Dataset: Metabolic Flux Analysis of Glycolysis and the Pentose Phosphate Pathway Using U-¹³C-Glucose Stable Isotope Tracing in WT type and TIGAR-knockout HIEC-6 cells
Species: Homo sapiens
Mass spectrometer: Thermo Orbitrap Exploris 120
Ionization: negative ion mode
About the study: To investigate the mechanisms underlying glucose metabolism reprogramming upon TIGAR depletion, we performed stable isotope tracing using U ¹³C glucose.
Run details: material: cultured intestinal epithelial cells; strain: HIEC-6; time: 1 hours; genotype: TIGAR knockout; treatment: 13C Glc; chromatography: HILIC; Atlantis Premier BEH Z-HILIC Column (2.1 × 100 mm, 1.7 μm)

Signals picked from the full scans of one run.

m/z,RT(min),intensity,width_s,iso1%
506.3252,0.55,6.6e5,4,36
155.1078,0.55,6.5e5,2,-
537.3310,0.55,5.0e5,3,25
530.3010,0.55,4.1e5,2,33
566.3464,0.55,3.7e5,2,37
636.3496,0.55,3.6e5,3,34
600.3308,0.55,3.6e5,3,41
612.2611,0.55,2.9e5,2,32
255.1602,0.55,2.5e5,2,-
540.3673,0.55,2.2e5,2,-
353.0697,0.55,2.1e5,2,-
256.1918,0.55,2.0e5,1,-
552.3308,0.56,1.5e6,2,29
211.1340,0.56,1.2e6,2,13
464.3146,0.56,9.3e5,2,21
401.0878,0.56,7.2e5,1,20
462.2990,0.56,6.9e5,2,27
225.1496,0.56,6.0e5,4,-
540.3308,0.56,4.5e5,2,27
243.1602,0.56,3.3e5,2,-
167.1077,0.56,3.0e5,2,-
335.1477,0.56,2.9e5,2,-
287.2228,0.56,2.8e5,1,-
502.2946,0.56,2.6e5,2,-
223.1340,0.56,2.4e5,2,-
258.9723,0.56,2.0e5,1,-
435.2517,0.56,1.8e5,2,-
193.0904,0.56,1.9e6,1,7
526.2944,0.56,1.2e6,2,28
436.2834,0.56,1.1e6,2,25
498.2627,0.56,8.7e5,2,30
452.2783,0.56,6.8e5,2,26
172.9914,0.56,6.0e5,1,-
197.1183,0.56,5.7e5,2,12
365.1176,0.56,5.7e5,1,-
526.3145,0.56,5.5e5,2,27
229.1445,0.56,4.8e5,1,-
73.0295,0.56,4.4e5,24,-
165.0557,0.56,4.4e5,1,-
205.0506,0.56,4.3e5,1,-
241.1446,0.56,4.0e5,2,-
349.1058,0.56,3.6e5,1,-
149.0608,0.56,3.1e5,1,-
287.1401,0.56,2.9e5,1,-
227.1289,0.56,2.5e5,1,-
514.3245,0.56,2.3e5,2,-
133.0659,0.56,2.2e5,1,-
181.0506,0.56,2.1e5,1,-
221.0820,0.56,2.1e5,1,-
183.1027,0.56,2.0e5,2,-
225.1609,0.56,1.9e5,1,-
141.0169,0.57,1.5e6,6,-
329.1905,0.57,1.3e6,1,17
173.1183,0.57,1.1e6,1,-
285.1261,0.57,7.7e5,2,14
193.0974,0.57,7.6e5,1,-
134.0472,0.57,7.1e5,2,-
498.2894,0.57,5.4e5,2,30
296.0823,0.57,3.9e5,1,-
237.0873,0.57,3.5e5,1,-
270.1171,0.57,2.8e5,1,-
450.2626,0.57,2.4e5,2,-
100.9336,0.57,2.2e5,3,-
212.0751,0.57,2.2e5,82,-
248.0800,0.57,2.0e5,1,-
342.1013,0.57,1.8e5,2,-
163.0765,0.57,3.2e5,2,-
289.1017,0.57,1.4e6,2,17
74.0070,0.57,1.0e6,2,-
333.0915,0.57,5.8e5,2,19
433.0167,0.58,1.7e6,2,20
389.0269,0.58,1.2e6,2,17
418.0691,0.58,5.5e5,2,19
415.0945,0.58,3.5e5,2,24
171.0598,0.58,2.9e5,2,-
380.2208,0.58,2.7e5,3,23
166.0146,0.58,2.3e5,2,-
185.1183,0.58,1.0e6,4,-
188.0387,0.59,3.2e5,2,-
154.9474,0.59,2.5e5,15,-
112.9856,0.60,1.3e6,3,-
191.9838,0.60,2.3e5,77,-
146.9660,0.61,3.5e5,3,-
201.0255,0.61,1.9e5,44,12
236.9528,0.62,2.0e5,18,-
146.9659,0.63,3.5e5,1,-
161.9136,0.63,2.5e5,34,-
73.0295,0.64,3.3e5,21,-
185.1183,0.65,4.7e5,3,-
195.9058,0.65,4.1e5,47,-
146.9660,0.65,3.9e5,1,-
159.9392,0.66,6.2e5,6,-
119.9470,0.66,2.0e5,5,-
114.9341,0.66,5.2e5,4,-
238.9128,0.67,4.0e5,51,-
118.9269,0.68,2.9e5,4,-
154.9474,0.68,2.1e5,9,-
141.0169,0.68,1.4e6,3,-
117.9287,0.68,1.2e6,17,-
146.9660,0.68,3.9e5,3,-
142.9250,0.68,3.6e5,3,-
136.8917,0.70,1.3e6,18,-
141.0169,0.71,1.4e6,4,-
142.9250,0.71,3.3e5,18,-
114.9341,0.72,5.2e5,2,-
235.9737,0.73,1.4e6,4,-
165.8373,0.73,4.9e5,18,-
241.0830,0.73,2.0e5,7,-
146.9660,0.73,4.1e5,2,-
207.0121,0.73,3.5e5,4,11
304.9791,0.73,3.1e5,59,-
119.9470,0.75,2.3e5,5,-
163.8403,0.75,5.3e5,31,-
168.9894,0.76,8.6e5,2,-
118.9269,0.76,3.1e5,1,-
114.9341,0.76,4.8e5,5,-
207.0121,0.76,2.9e5,4,-
183.1027,0.76,2.1e5,20,13
144.8664,0.76,2.1e5,20,-
129.0557,0.77,2.9e5,1,-
146.9660,0.77,4.6e5,2,-
141.0169,0.78,1.5e6,1,-
133.0659,0.78,2.1e5,2,18
177.0557,0.78,2.0e5,3,17
168.9894,0.79,8.2e5,2,-
159.9392,0.79,5.7e5,8,6
115.0765,0.79,2.0e5,5,-
118.9269,0.81,2.7e5,3,-
285.1262,0.81,2.3e5,6,20
132.0819,0.81,1.9e5,9,10
235.9737,0.83,1.3e6,4,-
114.9341,0.83,4.5e5,1,-
119.9470,0.83,2.9e5,8,-
141.0169,0.83,1.3e6,4,-
129.0557,0.83,7.8e5,4,-
159.9392,0.83,5.2e5,3,-
85.0043,0.83,2.1e5,3,-
171.1027,0.84,6.6e5,21,-
154.9474,0.84,2.2e5,3,-
111.0200,0.84,2.2e5,3,-
158.9393,0.85,1.7e6,1,-
146.9660,0.85,5.3e5,6,-
159.1027,0.85,2.6e5,8,-
168.9894,0.85,9.1e5,5,-
114.9341,0.86,4.6e5,4,-
129.0557,0.87,9.7e5,3,8
209.8529,0.88,8.8e5,1,-
233.8973,0.88,4.8e5,2,-
234.8550,0.88,2.3e5,1,-
232.8592,0.88,1.6e6,1,-
157.9009,0.88,3.9e5,2,-
149.0608,0.88,3.3e5,7,9
186.8466,0.88,3.0e5,2,-
211.8500,0.88,2.9e5,2,-
188.8437,0.88,2.0e5,2,-
146.9660,0.89,4.9e5,1,-
159.9392,0.89,4.3e5,2,-
85.0043,0.89,2.0e5,8,-
142.0874,0.90,3.7e5,3,-
154.9474,0.91,2.1e5,7,-
116.9725,0.91,2.0e5,14,-
194.9058,0.91,1.7e6,7,-
141.0169,0.91,1.4e6,2,-
235.9737,0.91,1.3e6,2,-
165.8373,0.91,3.3e5,2,-
168.9894,0.92,8.6e5,2,-
168.0666,0.93,7.0e5,1,-
142.0874,0.93,3.9e5,2,9
80.9652,0.93,2.3e5,2,-
114.9344,0.93,4.0e5,2,-
146.9660,0.94,5.4e5,2,-
235.9737,0.94,1.4e6,2,-
114.9341,0.94,4.4e5,2,-
141.0169,0.94,1.4e6,2,-
99.9257,0.95,2.3e5,18,-
165.8373,0.95,3.2e5,1,-
169.0700,0.96,2.0e5,4,-
166.0510,0.96,8.5e5,4,-
159.9392,0.96,5.5e5,7,-
168.9894,0.97,8.7e5,4,-
118.9269,0.97,2.6e5,3,-
150.0561,0.97,1.2e6,3,9
114.9341,0.97,4.8e5,2,-
141.0169,0.98,1.4e6,3,-
117.9287,0.98,1.0e6,11,-
267.9919,0.98,2.9e5,5,-
235.9737,0.98,1.3e6,1,-
119.9470,0.99,3.7e5,10,-
114.9341,0.99,4.4e5,3,-
146.9660,0.99,5.9e5,3,-
234.9758,1.00,9.1e5,1,-
168.9894,1.00,8.2e5,2,-
92.9280,1.01,2.1e5,27,-
168.0666,1.02,9.4e5,3,-
154.9474,1.02,2.1e5,4,-
194.9058,1.03,1.5e6,3,-
146.9660,1.03,5.6e5,2,-
157.0870,1.03,3.1e5,4,-
142.9250,1.03,2.7e5,4,-
165.8373,1.04,3.5e5,5,-
157.0870,1.04,3.4e5,1,-
85.0043,1.05,2.6e5,2,-
165.8373,1.06,3.3e5,5,-
119.9470,1.06,2.8e5,6,-
184.0696,1.06,1.3e6,1,-
194.9058,1.07,1.9e6,2,-
158.9393,1.07,1.7e6,1,-
135.8948,1.07,4.9e5,9,-
85.0043,1.07,3.2e5,4,-
142.9250,1.07,2.7e5,2,-
223.0284,1.08,1.9e6,30,-
136.8917,1.08,1.2e6,9,-
118.9269,1.08,2.8e5,7,-
354.0523,1.08,2.8e5,7,-
162.0772,1.08,4.0e5,2,-
140.0798,1.08,2.0e5,2,-
168.9894,1.08,9.0e5,5,-
114.9341,1.08,4.3e5,1,-
145.0870,1.08,2.2e5,8,10
411.1037,1.09,3.1e5,4,-
265.0694,1.09,2.1e5,4,-
282.9916,1.09,1.9e6,4,8
353.0489,1.09,1.4e6,7,-
268.0439,1.09,7.1e5,3,11
135.0452,1.09,2.8e5,5,-
241.0249,1.09,2.5e5,4,13
300.0050,1.09,2.4e5,4,15
216.8538,1.10,8.5e5,4,-
287.0513,1.10,6.7e5,5,13
205.0482,1.10,5.2e5,4,-
322.9841,1.10,3.8e5,4,-
433.0856,1.10,2.5e5,3,20
217.8539,1.10,2.0e5,5,-
235.9737,1.10,1.4e6,5,-
141.0170,1.10,1.3e6,1,7
136.8917,1.10,1.3e6,25,-
264.9810,1.10,2.8e5,4,-
369.0543,1.10,1.9e5,5,-
120.0316,1.10,1.9e5,13,-
389.1218,1.11,6.1e5,3,-
234.9758,1.11,9.9e5,7,-
263.0068,1.11,2.9e5,5,-
621.3054,1.11,2.1e5,32,38
101.0608,1.12,3.5e5,6,-
114.9341,1.12,4.2e5,5,-
73.0295,1.12,3.4e5,9,-
114.9493,1.12,3.1e5,15,-
158.9391,1.14,1.9e6,4,-
194.9058,1.14,1.8e6,10,-
73.0295,1.14,3.1e5,3,-
159.9392,1.14,4.8e5,2,-
522.2838,1.14,3.3e5,34,29
159.9392,1.16,4.9e5,4,7
163.8403,1.16,3.1e5,5,-
158.9393,1.16,1.4e6,2,-
235.9737,1.17,1.3e6,1,-
141.0169,1.17,1.4e6,4,-
117.9287,1.17,9.5e5,8,-
146.9660,1.17,5.8e5,3,-
234.9758,1.18,1.0e6,2,-
101.0608,1.18,2.6e5,4,-
134.0472,1.19,4.6e5,6,9
128.0717,1.19,2.0e5,5,-
118.9269,1.20,2.3e5,3,-
146.9660,1.20,6.1e5,5,-
154.9474,1.20,2.1e5,12,-
114.9493,1.21,2.8e5,5,-
114.9341,1.23,4.4e5,13,-
141.0169,1.24,1.4e6,2,-
159.9392,1.24,4.6e5,3,-
135.0122,1.24,1.8e5,3,-
235.9737,1.25,1.4e6,5,-
619.2889,1.25,5.7e5,34,-
84.9512,1.25,2.7e5,2,-
234.9758,1.25,1.0e6,4,-
168.9894,1.26,7.5e5,2,-
82.9541,1.26,7.3e5,3,-
101.0608,1.26,2.2e5,5,-
163.8403,1.26,2.4e5,3,-
599.3204,1.27,6.4e5,37,-
114.9493,1.27,2.7e5,6,-
620.2923,1.27,1.8e5,31,-
235.9737,1.28,1.5e6,4,-
159.9392,1.28,4.2e5,1,-
118.9269,1.28,2.5e5,3,-
141.0169,1.29,1.6e6,5,-
234.9758,1.29,1.0e6,3,-
194.9058,1.29,1.6e6,2,-
142.9250,1.29,2.8e5,26,-
163.8403,1.29,2.6e5,8,-
146.9660,1.30,6.0e5,4,-
118.9269,1.30,2.3e5,2,-
600.3238,1.30,2.1e5,35,-
92.9280,1.31,2.2e5,8,-
597.3046,1.31,4.5e5,32,-
168.9894,1.31,7.8e5,3,-
154.9474,1.31,2.2e5,8,-
117.9287,1.32,8.8e5,3,-
73.0295,1.32,3.0e5,23,-
120.0316,1.32,1.9e5,7,-
159.9392,1.33,4.6e5,4,-
181.0506,1.33,1.9e5,4,10
158.9393,1.34,1.6e6,2,-
234.9758,1.34,1.0e6,2,-
226.8303,1.36,5.7e5,2,-
168.9894,1.36,8.0e5,2,5
141.0169,1.37,1.5e6,4,-
198.0884,1.37,8.9e5,4,9
159.9392,1.37,4.8e5,5,8
243.0622,1.38,9.5e5,4,-
117.9287,1.38,8.7e5,3,-
279.0390,1.38,4.4e5,3,9
114.9341,1.38,4.3e5,3,-
114.9493,1.38,2.7e5,15,-
135.0313,1.40,9.7e5,3,7
146.9660,1.40,6.3e5,4,-
194.9058,1.41,1.6e6,2,-
112.0516,1.42,5.0e5,2,-
85.0043,1.42,3.2e5,3,-
146.9660,1.43,5.0e5,2,-
154.9474,1.43,2.2e5,5,-
194.9058,1.44,1.7e6,2,-
234.9758,1.44,1.0e6,6,-
192.0666,1.44,3.9e5,2,-
99.9258,1.44,2.2e5,21,-
112.0517,1.44,5.8e5,2,-
159.9392,1.44,4.1e5,2,6
158.9393,1.45,1.4e6,1,-
121.0295,1.45,1.1e6,4,8
117.9287,1.45,9.9e5,4,-
114.9341,1.45,4.4e5,5,-
192.0666,1.45,4.5e5,4,13
168.9894,1.46,7.8e5,3,-
131.0714,1.46,2.0e5,3,-
118.9269,1.47,2.5e5,3,-
117.9289,1.47,8.2e5,2,-
141.0169,1.48,1.5e6,2,-
154.9474,1.48,2.3e5,5,-
85.0043,1.48,2.9e5,11,-
234.9758,1.49,1.1e6,3,-
158.9393,1.50,1.5e6,1,-
143.9914,1.50,2.3e5,22,-
141.0169,1.50,1.7e6,2,-
92.9280,1.50,2.2e5,15,-
119.9472,1.50,3.5e5,2,-
223.0284,1.51,1.4e6,11,-
159.9392,1.51,4.2e5,5,-
119.9470,1.51,3.7e5,4,-
305.0231,1.52,2.2e5,60,-
114.9341,1.52,4.0e5,3,-
141.0169,1.53,1.7e6,2,-
234.9915,1.53,2.3e5,3,-
168.9893,1.54,7.1e5,5,-
154.9474,1.55,2.0e5,3,-
209.0455,1.55,5.9e5,4,12
201.0255,1.55,2.3e5,17,-
118.9269,1.55,2.3e5,2,-
121.0295,1.55,2.2e5,2,-
208.1190,1.57,3.4e5,4,-
112.0516,1.57,2.2e5,6,-
144.8663,1.58,2.8e5,1,-
190.8593,1.58,3.4e5,1,-
192.8563,1.58,2.5e5,1,-
197.9064,1.59,1.9e6,1,-
371.8613,1.59,3.5e5,3,-
120.0316,1.59,2.0e5,18,-
202.0788,1.60,1.5e6,3,15
571.8538,1.60,7.0e5,3,-
456.8389,1.60,3.5e5,3,-
235.8438,1.60,3.1e5,3,-
417.8726,1.60,3.0e5,3,-
249.8919,1.60,1.8e6,3,-
225.9266,1.60,1.4e6,3,-
199.9017,1.60,1.4e6,3,6
161.9136,1.60,1.3e6,3,-
203.0866,1.60,9.7e5,3,-
168.9894,1.60,9.0e5,4,-
656.8314,1.60,4.9e5,3,-
115.9207,1.60,4.3e5,4,-
672.8055,1.60,4.0e5,2,-
240.9248,1.60,3.2e5,4,-
245.8863,1.60,3.2e5,2,-
757.7830,1.60,2.8e5,2,-
826.7867,1.60,2.1e5,2,-
401.8987,1.61,1.1e6,3,-
486.8763,1.61,7.5e5,3,-
201.9061,1.61,7.3e5,3,-
587.8278,1.61,5.4e5,2,-
502.8503,1.61,4.3e5,2,-
73.0295,1.61,3.3e5,13,-
541.8165,1.61,2.5e5,3,-
241.9226,1.61,2.5e5,4,-
231.9436,1.61,1.1e6,3,-
334.9780,1.61,8.3e5,3,9
316.9211,1.61,5.5e5,3,-
741.8092,1.61,2.9e5,2,-
626.7940,1.61,2.7e5,3,-
842.7603,1.61,2.5e5,2,-
642.7681,1.61,2.0e5,2,-
201.0709,1.62,3.3e5,3,-
